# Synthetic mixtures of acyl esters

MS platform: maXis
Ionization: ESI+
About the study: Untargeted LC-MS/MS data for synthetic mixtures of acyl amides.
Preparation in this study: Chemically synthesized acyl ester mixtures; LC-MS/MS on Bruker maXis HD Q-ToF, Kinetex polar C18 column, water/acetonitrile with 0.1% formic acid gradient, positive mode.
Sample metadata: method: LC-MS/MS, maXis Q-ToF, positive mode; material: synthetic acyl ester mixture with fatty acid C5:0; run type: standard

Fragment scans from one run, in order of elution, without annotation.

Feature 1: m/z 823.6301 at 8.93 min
(823.629 100)
(820.632 6)
(821.648 5)
(407.316 3)
(721.573 2)

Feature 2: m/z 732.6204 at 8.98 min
(732.617 100)
(729.592 89)
(629.549 45)
(407.313 29)
(730.589 23)
(615.526 22)
(405.297 22)
(393.298 19)
(630.538 19)
(627.519 14)
(406.304 10)
(728.591 10)
(408.311 10)
(631.497 7)
(729.410 6)

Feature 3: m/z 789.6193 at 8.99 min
(789.622 100)
(787.677 8)
(691.552 7)
(522.430 5)

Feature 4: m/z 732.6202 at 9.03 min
(732.618 100)
(393.298 31)
(407.314 20)
(629.547 18)
(729.600 18)
(615.542 9)
(630.545 8)
(616.532 6)
(730.628 5)
(394.297 5)

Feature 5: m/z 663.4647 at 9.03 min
(661.539 100)
(663.466 58)
(660.553 21)
(241.217 8)
(265.252 6)
(338.347 6)
(233.227 3)
(223.208 3)
(661.437 3)

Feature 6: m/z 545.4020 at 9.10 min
(545.403 100)
(202.446 5)

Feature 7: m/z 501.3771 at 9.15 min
(501.377 100)

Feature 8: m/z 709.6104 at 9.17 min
(707.584 100)
(707.493 63)
(605.514 35)
(606.516 26)
(237.223 12)
(324.323 11)
(255.232 9)
(219.209 8)
(706.599 8)
(251.092 7)

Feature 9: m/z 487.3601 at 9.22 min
(487.358 100)

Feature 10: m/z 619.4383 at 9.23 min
(619.438 100)
(617.552 10)
(540.013 8)
(350.343 6)
(558.014 4)
(263.242 3)
(617.488 3)

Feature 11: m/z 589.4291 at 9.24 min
(589.428 100)
(237.104 5)

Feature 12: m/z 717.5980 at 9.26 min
(717.599 100)
(715.583 26)
(379.281 7)
(449.360 4)
(450.361 2)
(380.290 1)
